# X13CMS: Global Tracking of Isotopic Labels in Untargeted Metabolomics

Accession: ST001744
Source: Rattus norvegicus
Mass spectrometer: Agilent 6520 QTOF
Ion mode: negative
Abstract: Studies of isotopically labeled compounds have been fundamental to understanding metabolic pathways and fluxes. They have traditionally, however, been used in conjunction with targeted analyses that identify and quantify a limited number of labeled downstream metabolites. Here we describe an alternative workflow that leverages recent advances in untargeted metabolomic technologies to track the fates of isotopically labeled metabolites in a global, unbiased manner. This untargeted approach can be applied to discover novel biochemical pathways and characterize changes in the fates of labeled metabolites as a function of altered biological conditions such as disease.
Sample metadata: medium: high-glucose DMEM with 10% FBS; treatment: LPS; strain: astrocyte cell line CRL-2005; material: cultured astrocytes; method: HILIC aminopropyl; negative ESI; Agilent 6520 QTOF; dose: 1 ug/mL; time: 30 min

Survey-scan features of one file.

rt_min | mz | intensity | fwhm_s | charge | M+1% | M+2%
5.00 | 353.045 | 8.5e4 | 36 | 1 | 23 | 8
5.08 | 241.214 | 6.6e4 | 27 | - | - | -
5.10 | 241.071 | 2.5e4 | 16 | - | - | -
5.13 | 297.240 | 1.8e4 | 34 | - | - | -
5.16 | 463.322 | 4.2e4 | 52 | - | - | -
5.16 | 217.030 | 4.1e4 | 79 | - | - | -
5.16 | 477.302 | 1.5e4 | 28 | 1 | 38 | -
5.22 | 215.031 | 1.2e5 | 74 | - | - | -
5.22 | 239.198 | 1.4e4 | 31 | - | - | -
5.28 | 277.016 | 3.4e4 | 18 | 1 | 16 | 8
5.35 | 153.015 | 2.4e4 | 80 | - | - | -
5.42 | 381.099 | 1.5e4 | 66 | - | - | -
5.47 | 227.199 | 1.4e5 | 25 | 1 | 16 | -
5.47 | 482.170 | 3.5e4 | 28 | 1 | 31 | 12
5.49 | 627.190 | 2.9e4 | 30 | 1 | 30 | -
5.53 | 447.129 | 3.8e4 | 30 | - | - | -
5.57 | 151.059 | 9.8e4 | 75 | 1 | 7 | -
5.57 | 211.078 | 2.1e4 | 73 | - | - | -
5.63 | 172.988 | 1.6e4 | 15 | - | - | -
5.66 | 57.976 | 1.6e4 | 17 | - | - | -
5.74 | 256.057 | 2.7e4 | 79 | - | - | -
5.83 | 400.142 | 2.2e4 | 65 | - | - | -
5.85 | 359.116 | 1.2e5 | 69 | 1 | 15 | -
5.85 | 213.183 | 2.2e4 | 26 | - | - | -
5.86 | 143.033 | 1.3e5 | 77 | - | - | -
5.89 | 161.044 | 2.7e5 | 77 | 1 | 7 | -
5.89 | 180.058 | 1.7e5 | 133 | - | - | -
5.89 | 87.009 | 2.5e4 | 80 | - | - | -
5.89 | 280.101 | 1.8e4 | 83 | - | - | -
5.89 | 283.077 | 1.8e4 | 75 | - | - | -
5.91 | 89.024 | 9.1e5 | 77 | - | - | -
5.91 | 131.034 | 6.9e4 | 79 | 1 | 7 | -
5.91 | 242.052 | 5.8e4 | 69 | - | - | -
5.92 | 61.989 | 7.9e4 | 71 | - | - | -
5.92 | 449.155 | 1.5e4 | 43 | - | - | -
5.94 | 179.055 | 2.3e6 | 79 | - | - | -
5.96 | 71.014 | 1.7e5 | 77 | - | - | -
5.96 | 113.023 | 1.6e5 | 78 | - | - | -
5.97 | 101.024 | 1.1e5 | 124 | - | - | -
5.97 | 220.080 | 4.1e4 | 90 | - | - | -
5.99 | 107.034 | 3.3e4 | 139 | - | - | -
6.03 | 361.130 | 3.0e4 | 28 | 1 | 17 | -
6.17 | 306.966 | 1.3e4 | 10 | - | - | -
6.21 | 126.904 | 6.7e4 | 12 | - | - | -
6.21 | 241.088 | 2.4e4 | 79 | - | - | -
6.22 | 181.070 | 8.2e5 | 60 | 1 | 7 | -
6.24 | 199.168 | 3.5e4 | 22 | - | - | -
6.24 | 84.951 | 2.6e4 | 15 | - | - | -
6.25 | 82.954 | 7.7e4 | 14 | - | - | -
6.35 | 209.065 | 2.0e4 | 83 | - | - | -
6.36 | 406.162 | 1.3e4 | 41 | - | - | -
6.38 | 269.084 | 1.4e4 | 42 | - | - | -
6.41 | 367.149 | 4.2e4 | 72 | - | - | -
6.42 | 223.049 | 1.7e4 | 58 | - | - | -
6.46 | 393.138 | 1.8e4 | 27 | - | - | -
6.47 | 221.052 | 4.8e4 | 57 | - | - | -
6.55 | 441.312 | 5.0e4 | 65 | 1 | 20 | -
6.58 | 469.342 | 2.9e4 | 63 | - | - | -
6.67 | 551.192 | 2.0e4 | 24 | - | - | -
6.72 | 110.975 | 3.4e5 | 16 | - | - | -
6.74 | 297.057 | 2.4e4 | 16 | - | - | -
6.75 | 454.138 | 1.4e4 | 32 | - | - | -
6.77 | 168.065 | 3.1e5 | 26 | 1 | 12 | -
6.77 | 119.034 | 1.9e5 | 220 | - | - | -
6.77 | 150.054 | 1.7e4 | 28 | - | - | -
6.77 | 79.957 | 1.4e4 | 15 | - | - | -
6.79 | 354.147 | 3.8e4 | 26 | - | - | -
6.80 | 183.070 | 1.7e4 | 154 | - | - | -
6.85 | 133.991 | 1.3e4 | 17 | - | - | -
6.86 | 207.010 | 1.7e4 | 16 | - | - | -
6.88 | 114.029 | 3.1e4 | 37 | - | - | -
6.91 | 41.999 | 3.9e4 | 34 | - | - | -
6.91 | 231.080 | 2.8e4 | 144 | - | - | -
6.93 | 157.036 | 1.2e6 | 33 | 1 | 6 | 1
6.93 | 315.079 | 1.9e4 | 24 | - | - | -
6.94 | 97.004 | 2.3e4 | 33 | - | - | -
6.96 | 343.117 | 1.0e5 | 31 | - | - | -
6.99 | 337.065 | 7.1e4 | 33 | - | - | -
7.02 | 517.085 | 1.9e4 | 30 | - | - | -
7.32 | 250.074 | 2.0e4 | 25 | - | - | -
7.33 | 61.989 | 1.9e6 | 22 | - | - | -
7.33 | 248.070 | 1.1e6 | 22 | - | - | -
7.33 | 242.050 | 2.0e5 | 23 | 1 | 8 | -
7.33 | 247.071 | 5.1e4 | 17 | - | - | -
7.33 | 146.965 | 1.9e4 | 12 | - | - | -
7.35 | 244.076 | 5.1e4 | 11 | - | - | -
7.41 | 129.055 | 2.0e6 | 8 | - | - | -
7.41 | 315.143 | 8.3e5 | 5 | - | - | -
7.41 | 309.120 | 1.8e5 | 8 | - | - | -
7.41 | 314.138 | 3.6e4 | 6 | - | - | -
7.41 | 522.206 | 3.0e4 | 8 | - | - | -
7.41 | 336.124 | 1.8e4 | 30 | - | - | -
7.44 | 157.121 | 5.1e4 | 10 | - | - | -
7.44 | 483.165 | 3.0e4 | 10 | 1 | 27 | -
7.44 | 343.201 | 1.4e4 | 8 | - | - | -
7.50 | 131.038 | 4.6e4 | 78 | - | - | -
7.55 | 312.162 | 1.6e5 | 25 | 1 | 15 | -
7.58 | 351.030 | 3.1e4 | 13 | - | - | -
7.60 | 314.158 | 1.3e4 | 25 | - | - | -
7.61 | 310.149 | 1.2e6 | 101 | 1 | 14 | -
7.63 | 130.087 | 2.3e6 | 76 | 1 | 7 | 1
7.63 | 283.161 | 1.4e4 | 53 | - | - | -
7.64 | 316.169 | 5.9e6 | 99 | 1 | 8 | 2
7.69 | 518.168 | 1.8e4 | 14 | - | - | -
7.69 | 289.100 | 1.3e4 | 24 | - | - | -
7.71 | 519.171 | 3.6e5 | 14 | 1 | 20 | 8
7.71 | 333.089 | 1.5e5 | 14 | 1 | 20 | 8
7.71 | 513.150 | 6.8e4 | 14 | 1 | 28 | 20
7.71 | 192.047 | 5.6e4 | 15 | 1 | 23 | -
7.71 | 249.062 | 2.7e4 | 28 | - | - | -
7.72 | 301.121 | 8.5e4 | 14 | - | - | -
7.72 | 295.101 | 1.8e4 | 15 | - | - | -
7.74 | 115.039 | 1.8e5 | 14 | 1 | 7 | -
7.79 | 184.071 | 3.8e5 | 134 | - | - | -
7.80 | 90.021 | 5.5e4 | 146 | - | - | -
7.80 | 366.140 | 3.7e4 | 132 | - | - | -
7.80 | 166.061 | 3.7e4 | 138 | - | - | -
7.82 | 185.075 | 7.4e6 | 137 | - | - | -
7.82 | 123.048 | 8.6e5 | 142 | - | - | -
7.82 | 187.079 | 9.7e4 | 135 | - | - | -
7.82 | 91.031 | 4.0e4 | 149 | - | - | -
7.85 | 371.157 | 1.2e6 | 127 | - | - | -
7.85 | 110.044 | 9.7e4 | 137 | - | - | -
7.85 | 278.116 | 1.6e4 | 125 | - | - | -
7.85 | 249.108 | 1.5e4 | 20 | - | - | -
7.86 | 167.064 | 7.5e5 | 140 | - | - | -
7.86 | 136.050 | 1.4e5 | 143 | - | - | -
7.86 | 45.026 | 1.4e4 | 140 | - | - | -
7.88 | 373.161 | 3.1e4 | 125 | - | - | -
7.88 | 122.044 | 2.8e4 | 143 | - | - | -
7.89 | 154.061 | 1.3e5 | 141 | - | - | -
7.89 | 372.162 | 1.4e4 | 126 | - | - | -
7.91 | 435.192 | 2.6e4 | 19 | - | - | -
7.91 | 364.134 | 2.2e4 | 131 | - | - | -
7.93 | 323.105 | 2.3e4 | 22 | - | - | -
7.99 | 487.172 | 4.3e5 | 40 | 1 | 25 | 13
7.99 | 492.188 | 9.9e4 | 40 | - | - | -
7.99 | 229.133 | 3.6e4 | 60 | - | - | -
8.01 | 493.192 | 2.2e6 | 40 | 1 | 20 | 8
8.01 | 244.091 | 3.6e4 | 83 | - | - | -
8.02 | 100.031 | 2.1e4 | 145 | - | - | -
8.04 | 240.079 | 1.4e4 | 187 | - | - | -
8.05 | 117.037 | 1.6e4 | 141 | - | - | -
8.07 | 370.153 | 1.1e5 | 126 | - | - | -
8.08 | 105.037 | 2.7e5 | 147 | - | - | -
8.08 | 243.169 | 2.4e4 | 38 | - | - | -
8.08 | 246.099 | 2.1e4 | 160 | - | - | -
8.10 | 92.035 | 1.5e6 | 149 | - | - | -
8.10 | 365.137 | 4.7e5 | 129 | - | - | -
8.11 | 61.021 | 4.9e5 | 146 | - | - | -
8.11 | 118.040 | 3.6e5 | 144 | - | - | -
8.11 | 186.080 | 3.6e4 | 135 | - | - | -
8.11 | 429.251 | 2.8e4 | 35 | - | - | -
8.13 | 245.096 | 7.3e5 | 152 | - | - | -
8.13 | 74.024 | 3.0e5 | 147 | - | - | -
8.14 | 149.053 | 3.1e5 | 144 | - | - | -
8.21 | 239.075 | 1.4e5 | 189 | - | - | -
8.21 | 269.084 | 1.7e4 | 95 | - | - | -
8.22 | 393.139 | 2.7e4 | 82 | - | - | -
8.24 | 331.114 | 1.4e4 | 86 | - | - | -
8.32 | 243.061 | 6.1e4 | 53 | - | - | -
8.43 | 335.089 | 2.2e4 | 37 | - | - | -
8.46 | 255.112 | 1.5e4 | 38 | - | - | -
8.47 | 307.110 | 1.5e6 | 61 | 1 | 18 | -
8.47 | 333.089 | 3.2e5 | 37 | 1 | 19 | -
8.49 | 498.285 | 4.7e4 | 36 | 1 | 33 | -
8.49 | 289.100 | 2.0e4 | 38 | - | - | -
8.51 | 332.162 | 1.5e4 | 91 | - | - | -
9.05 | 329.186 | 3.0e4 | 51 | - | - | -
9.15 | 246.088 | 1.4e4 | 8 | - | - | -
9.22 | 371.057 | 1.4e5 | 46 | - | - | -
9.27 | 372.060 | 3.0e4 | 47 | - | - | -
9.33 | 372.134 | 2.2e4 | 91 | - | - | -
9.33 | 211.080 | 1.8e4 | 37 | - | - | -
9.37 | 246.079 | 1.5e4 | 69 | - | - | -
9.38 | 265.001 | 1.4e5 | 38 | - | - | -
9.38 | 266.999 | 1.3e5 | 38 | - | - | -
9.38 | 258.980 | 3.0e4 | 36 | 1 | 8 | -
9.41 | 80.917 | 1.5e5 | 35 | - | - | -
9.41 | 78.919 | 1.4e5 | 34 | - | - | -
9.41 | 346.144 | 2.5e4 | 75 | - | - | -
9.44 | 260.981 | 3.1e4 | 37 | 1 | 9 | -
9.46 | 349.149 | 8.3e4 | 73 | - | - | -
9.47 | 350.153 | 1.7e6 | 75 | - | - | -
9.55 | 344.133 | 3.5e5 | 74 | - | - | -
9.62 | 345.135 | 5.9e4 | 75 | - | - | -
9.65 | 329.166 | 1.6e4 | 7 | 1 | 24 | -
9.66 | 351.151 | 2.4e5 | 72 | 1 | 20 | -
9.79 | 147.044 | 4.6e4 | 69 | - | - | -
9.82 | 164.071 | 2.5e6 | 68 | - | - | -
9.82 | 261.081 | 1.9e4 | 92 | - | - | -
9.82 | 329.154 | 1.9e4 | 26 | 1 | 23 | -
9.90 | 165.074 | 2.6e5 | 68 | - | - | -
9.93 | 376.144 | 1.9e4 | 76 | - | - | -
10.01 | 260.058 | 2.1e4 | 65 | - | - | -
10.18 | 61.989 | 9.8e4 | 129 | - | - | -
10.33 | 465.161 | 1.3e4 | 65 | - | - | -
10.35 | 303.149 | 3.3e4 | 83 | 1 | 28 | -
10.37 | 302.153 | 3.7e5 | 87 | - | - | -
10.38 | 301.148 | 1.9e4 | 75 | - | - | -
10.46 | 139.984 | 2.1e4 | 55 | - | - | -
10.49 | 296.133 | 7.7e4 | 110 | 1 | 15 | -
10.49 | 118.072 | 1.7e4 | 6 | - | - | -
10.58 | 242.050 | 1.5e4 | 121 | - | - | -
10.62 | 279.080 | 3.3e4 | 69 | - | - | -
10.72 | 207.068 | 3.0e4 | 322 | - | - | -
10.76 | 116.071 | 1.8e6 | 112 | - | - | -
10.76 | 118.073 | 1.6e4 | 63 | - | - | -
10.77 | 255.131 | 1.6e4 | 69 | 1 | 17 | -
10.80 | 117.074 | 1.1e5 | 109 | - | - | -
10.87 | 334.127 | 3.4e5 | 79 | 1 | 10 | -
10.87 | 212.059 | 2.9e4 | 103 | - | - | -
10.88 | 287.102 | 1.6e4 | 67 | - | - | -
10.93 | 336.123 | 2.2e4 | 72 | - | - | -
10.93 | 333.118 | 1.9e4 | 68 | - | - | -
10.93 | 319.075 | 1.5e4 | 51 | 1 | 17 | -
11.09 | 329.110 | 1.3e4 | 143 | - | - | -
11.22 | 328.106 | 8.3e4 | 150 | - | - | -
11.26 | 150.040 | 3.8e4 | 78 | - | - | -
11.26 | 46.997 | 3.4e4 | 74 | - | - | -
11.26 | 360.113 | 1.3e4 | 76 | - | - | -
11.27 | 244.032 | 1.5e4 | 73 | - | - | -
11.32 | 374.117 | 2.4e4 | 54 | - | - | -
11.35 | 148.043 | 8.3e5 | 75 | - | - | -
11.48 | 342.144 | 1.4e4 | 175 | - | - | -
11.49 | 389.163 | 1.7e5 | 51 | 1 | 16 | 3
11.49 | 176.039 | 2.1e4 | 64 | - | - | -
11.51 | 429.153 | 3.3e4 | 42 | 1 | 29 | -
11.51 | 352.133 | 1.3e4 | 46 | - | - | -
11.52 | 333.108 | 1.3e4 | 16 | - | - | -
11.65 | 203.081 | 6.3e5 | 54 | - | - | -
11.65 | 356.132 | 3.7e4 | 69 | - | - | -
11.66 | 407.169 | 2.5e4 | 38 | - | - | -
11.70 | 204.084 | 7.7e4 | 54 | 1 | 11 | -
11.70 | 299.071 | 1.6e4 | 66 | - | - | -
11.73 | 378.147 | 7.2e4 | 51 | 1 | 13 | -
11.73 | 193.066 | 4.7e4 | 52 | - | - | -
11.76 | 383.143 | 5.7e4 | 89 | - | - | -
11.79 | 192.065 | 3.6e5 | 45 | - | - | -
11.82 | 135.031 | 1.5e5 | 30 | - | - | -
11.85 | 372.127 | 2.8e4 | 54 | 1 | 21 | -
11.95 | 465.218 | 3.1e4 | 60 | - | - | -
11.98 | 94.980 | 4.3e4 | 255 | - | - | -
12.12 | 158.081 | 1.7e4 | 56 | - | - | -
12.13 | 160.043 | 2.1e4 | 39 | - | - | -
12.13 | 121.029 | 1.5e4 | 45 | - | - | -
12.23 | 166.017 | 4.5e4 | 37 | - | - | -
12.41 | 316.145 | 1.0e5 | 96 | - | - | -
12.41 | 152.002 | 2.4e4 | 34 | - | - | -
12.59 | 242.174 | 3.7e4 | 36 | - | - | -
12.59 | 285.099 | 1.9e4 | 350 | - | - | -
12.60 | 175.042 | 2.7e4 | 265 | - | - | -
12.73 | 124.991 | 1.4e4 | 35 | - | - | -
12.85 | 283.112 | 6.2e4 | 71 | - | - | -
12.85 | 261.129 | 5.6e4 | 68 | - | - | -
12.87 | 130.064 | 4.1e5 | 129 | 1 | 6 | -
12.87 | 155.001 | 5.7e4 | 376 | - | - | -
12.88 | 654.335 | 1.4e4 | 49 | 1 | 31 | 8
12.90 | 359.117 | 3.8e4 | 46 | - | - | -
12.90 | 392.198 | 2.1e4 | 57 | - | - | -
12.91 | 179.055 | 5.7e5 | 96 | 1 | 7 | -
12.93 | 310.125 | 1.1e5 | 87 | 1 | 14 | -
12.96 | 112.985 | 3.4e4 | 289 | - | - | -
13.05 | 239.076 | 5.4e5 | 102 | - | - | -
13.10 | 240.079 | 4.8e4 | 103 | - | - | -
13.21 | 188.020 | 1.4e4 | 53 | 1 | 8 | -
13.32 | 178.050 | 2.9e4 | 58 | - | - | -
13.49 | 88.040 | 1.9e5 | 132 | - | - | -
13.54 | 690.311 | 4.4e4 | 42 | 1 | 28 | 41
13.55 | 879.337 | 1.5e4 | 45 | 1 | 40 | 72
13.60 | 559.243 | 2.4e4 | 45 | 1 | 26 | 38
13.70 | 215.031 | 5.1e5 | 57 | 1 | 7 | 32
13.70 | 297.107 | 5.9e4 | 50 | 1 | 13 | 36
13.74 | 168.035 | 3.9e4 | 61 | - | - | -
13.77 | 166.037 | 1.2e5 | 61 | - | - | -
13.77 | 377.082 | 1.3e4 | 118 | 1 | 19 | -
13.85 | 418.109 | 2.3e4 | 76 | - | - | -
13.87 | 355.065 | 1.9e4 | 62 | - | - | -
14.16 | 448.303 | 1.5e4 | 23 | - | - | -
14.21 | 78.919 | 2.1e4 | 83 | - | - | -
14.26 | 80.917 | 2.1e4 | 86 | - | - | -
14.40 | 114.055 | 1.4e5 | 88 | - | - | -
14.53 | 92.928 | 3.1e4 | 66 | - | - | -
14.53 | 94.925 | 2.2e4 | 63 | - | - | -
14.63 | 96.970 | 2.2e4 | 98 | - | - | -
14.65 | 223.049 | 5.6e4 | 118 | - | - | -
14.65 | 36.967 | 2.0e4 | 103 | - | - | -
14.66 | 221.051 | 1.7e5 | 119 | - | - | -
14.66 | 247.039 | 6.3e4 | 75 | - | - | -
14.66 | 261.054 | 2.4e4 | 73 | - | - | -
14.68 | 343.086 | 4.3e4 | 43 | 1 | 20 | 42
14.68 | 34.970 | 4.2e4 | 104 | - | - | -
14.68 | 152.022 | 1.3e4 | 43 | 1 | 8 | -
14.74 | 389.122 | 2.5e4 | 72 | - | - | -
14.74 | 132.011 | 2.2e4 | 53 | - | - | -
15.09 | 124.007 | 5.6e5 | 21 | 1 | 4 | 5
15.09 | 249.024 | 9.1e4 | 18 | 1 | 8 | 11
15.09 | 44.999 | 2.3e4 | 13 | - | - | -
15.09 | 130.082 | 1.7e4 | 9 | - | - | -
15.10 | 79.958 | 3.4e4 | 21 | - | - | -
15.10 | 352.119 | 1.5e4 | 14 | - | - | -
15.13 | 271.002 | 6.9e4 | 20 | 1 | 7 | 9
15.15 | 273.124 | 6.8e4 | 9 | 2 | 28 | -
15.15 | 181.965 | 5.9e4 | 9 | 1 | 4 | 37
15.18 | 92.928 | 5.9e4 | 7 | - | - | -
15.18 | 94.925 | 3.6e4 | 8 | - | - | -
15.21 | 99.006 | 1.7e4 | 29 | - | - | -
15.23 | 127.001 | 3.4e4 | 13 | 1 | 6 | -
15.23 | 181.008 | 1.8e4 | 35 | - | - | -
15.23 | 196.058 | 1.5e4 | 14 | - | - | -
15.28 | 345.014 | 1.4e4 | 192 | - | - | -
15.29 | 59.015 | 5.4e5 | 263 | - | - | -
15.31 | 656.991 | 1.3e4 | 179 | 1 | 21 | -
15.40 | 738.993 | 1.7e4 | 175 | 1 | 23 | -
15.49 | 820.995 | 1.4e4 | 169 | - | - | -
15.49 | 902.996 | 1.3e4 | 161 | - | - | -
15.63 | 143.021 | 1.8e4 | 204 | - | - | -
15.65 | 1125.034 | 1.5e4 | 89 | - | - | -
15.65 | 908.023 | 1.4e4 | 100 | - | - | -
15.68 | 553.033 | 1.9e4 | 147 | - | - | -
15.71 | 1002.027 | 1.3e4 | 92 | - | - | -
15.73 | 879.035 | 6.0e4 | 127 | - | - | -
15.73 | 1043.035 | 2.5e4 | 92 | 1 | 36 | -
15.73 | 936.992 | 1.8e4 | 170 | - | - | -
15.74 | 717.037 | 1.6e4 | 139 | - | - | -
15.76 | 551.028 | 4.7e5 | 152 | - | - | -
15.76 | 797.034 | 9.2e4 | 146 | - | - | -
15.78 | 1018.992 | 1.6e4 | 159 | - | - | -
15.79 | 388.027 | 5.9e4 | 181 | - | - | -
15.79 | 716.035 | 5.6e4 | 144 | - | - | -
15.79 | 961.036 | 4.1e4 | 101 | 1 | 31 | 10
15.81 | 305.021 | 5.2e5 | 187 | - | - | -
15.81 | 634.033 | 6.1e4 | 149 | - | - | -
15.81 | 224.022 | 2.1e4 | 199 | - | - | -
15.81 | 880.036 | 1.6e4 | 128 | - | - | -
15.82 | 949.011 | 1.3e4 | 102 | - | - | -
15.84 | 141.016 | 1.7e6 | 208 | 1 | 5 | -
15.84 | 552.031 | 7.2e4 | 150 | - | - | -
15.85 | 387.024 | 5.5e5 | 180 | - | - | -
15.85 | 633.031 | 3.4e5 | 149 | - | - | -
15.85 | 715.033 | 2.8e5 | 141 | - | - | -
15.87 | 798.036 | 2.2e4 | 148 | - | - | -
15.88 | 469.026 | 4.7e5 | 167 | 1 | 13 | -
15.92 | 389.028 | 1.4e4 | 173 | - | - | -
15.99 | 223.019 | 3.0e5 | 197 | - | - | -
15.99 | 920.025 | 1.3e4 | 99 | - | - | -
16.03 | 471.031 | 1.7e4 | 158 | - | - | -
16.06 | 635.035 | 1.7e4 | 140 | - | - | -
16.09 | 306.024 | 4.6e4 | 189 | 1 | 24 | -
16.46 | 498.052 | 2.1e4 | 80 | - | - | -
16.48 | 662.056 | 2.2e4 | 82 | 1 | 25 | -
16.50 | 744.053 | 2.1e4 | 83 | 1 | 30 | -
16.50 | 334.047 | 1.7e4 | 83 | 1 | 15 | -
16.51 | 170.042 | 3.6e4 | 84 | - | - | -
16.51 | 416.049 | 2.2e4 | 82 | 1 | 18 | -
16.51 | 580.054 | 2.2e4 | 83 | 1 | 22 | -
16.85 | 530.055 | 1.8e4 | 81 | 1 | 21 | -
16.90 | 776.060 | 1.3e4 | 87 | 1 | 32 | -
16.93 | 262.068 | 3.5e4 | 75 | - | - | -
16.93 | 448.054 | 2.0e4 | 80 | - | - | -
16.93 | 344.070 | 1.4e4 | 74 | - | - | -
16.93 | 426.072 | 1.3e4 | 73 | - | - | -
16.95 | 694.059 | 1.8e4 | 91 | 1 | 29 | -
16.96 | 180.065 | 1.1e5 | 72 | 1 | 12 | -
16.98 | 612.057 | 1.8e4 | 84 | - | - | -
16.98 | 616.021 | 1.8e4 | 89 | - | - | -
17.00 | 366.051 | 1.5e4 | 78 | - | - | -
17.00 | 780.023 | 1.4e4 | 141 | 1 | 27 | -
17.12 | 206.009 | 4.4e4 | 74 | 1 | 8 | -
17.14 | 534.018 | 1.6e4 | 80 | - | - | -
17.15 | 452.016 | 1.7e4 | 67 | - | - | -
17.21 | 370.014 | 1.6e4 | 71 | - | - | -
17.21 | 698.022 | 1.6e4 | 140 | - | - | -
17.62 | 692.986 | 2.3e4 | 185 | - | - | -
17.65 | 854.991 | 2.6e4 | 178 | 1 | 38 | -
17.67 | 772.989 | 3.6e4 | 181 | - | - | -
17.68 | 690.988 | 6.1e4 | 184 | - | - | -
17.78 | 691.991 | 1.3e4 | 173 | - | - | -
17.81 | 774.988 | 1.3e4 | 187 | - | - | -
17.86 | 830.946 | 1.7e4 | 73 | 1 | 47 | -
17.87 | 610.984 | 2.6e4 | 144 | - | - | -
17.89 | 748.945 | 2.1e4 | 66 | 1 | 37 | -
17.90 | 608.986 | 7.2e4 | 149 | - | - | -
17.92 | 528.982 | 3.1e4 | 123 | - | - | -
17.98 | 668.945 | 1.9e4 | 71 | - | - | -
18.00 | 280.977 | 9.9e4 | 96 | - | - | -
18.01 | 750.945 | 1.6e4 | 72 | - | - | -
18.03 | 444.982 | 1.0e5 | 102 | - | - | -
18.03 | 526.984 | 8.7e4 | 126 | - | - | -
18.03 | 446.979 | 3.4e4 | 109 | 1 | 12 | -
18.03 | 666.943 | 2.6e4 | 69 | 1 | 24 | -
18.07 | 362.979 | 1.3e5 | 95 | - | - | -
18.07 | 364.977 | 4.2e4 | 93 | 1 | 11 | -
18.07 | 584.942 | 2.9e4 | 69 | - | - | -
18.07 | 586.942 | 1.9e4 | 75 | - | - | -
18.09 | 420.937 | 3.2e4 | 78 | - | - | -
18.11 | 282.974 | 3.3e4 | 98 | - | - | -
18.12 | 340.933 | 2.4e4 | 80 | - | - | -
18.15 | 198.974 | 4.0e4 | 100 | - | - | -
18.17 | 502.939 | 2.8e4 | 73 | 1 | 14 | 67
